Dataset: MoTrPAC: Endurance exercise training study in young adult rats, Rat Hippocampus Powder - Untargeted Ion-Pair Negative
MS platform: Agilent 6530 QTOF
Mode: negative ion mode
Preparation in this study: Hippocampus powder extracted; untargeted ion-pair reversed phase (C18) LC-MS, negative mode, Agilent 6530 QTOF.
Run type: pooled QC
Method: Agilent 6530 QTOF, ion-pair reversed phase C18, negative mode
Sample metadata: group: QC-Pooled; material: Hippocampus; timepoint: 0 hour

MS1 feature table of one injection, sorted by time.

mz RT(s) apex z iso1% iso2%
189.097 130 2.1e3 - - -
536.206 130 1.6e3 - - -
409.129 130 1.1e3 - - -
497.151 130 1.1e3 - - -
580.162 130 1.1e3 - - -
236.004 130 9.8e2 - - -
333.144 130 9.5e2 - - -
180.067 131 3.8e3 - - -
250.952 131 2.5e3 - - -
530.185 131 1.5e3 - - -
415.149 131 1.4e3 - - -
383.126 131 1.3e3 - - -
574.247 131 1.2e3 - - -
589.193 131 1.0e3 - - -
486.223 132 2.5e3 - - -
492.242 132 1.9e3 - - -
612.195 132 1.2e3 - - -
689.282 132 1.1e3 - - -
459.120 132 1.0e3 - - -
739.263 132 9.7e2 - - -
605.167 132 9.4e2 - - -
339.164 133 1.7e3 - - -
645.318 133 1.2e3 - - -
607.166 133 1.1e3 - - -
639.299 133 1.1e3 - - -
586.189 133 9.5e2 - - -
325.042 134 1.9e3 - - -
629.155 134 1.5e3 - - -
568.225 134 1.5e3 - - -
491.131 135 9.3e2 - - -
216.854 136 1.6e3 - - -
535.198 136 1.2e3 - - -
458.101 137 1.3e3 - - -
1033.988 137 1.1e3 - - -
529.178 138 1.8e3 - - -
606.268 138 1.1e3 - - -
682.253 138 9.8e2 - - -
424.136 139 3.5e3 1 31 -
623.134 139 1.2e3 - - -
1041.041 139 1.1e3 - - -
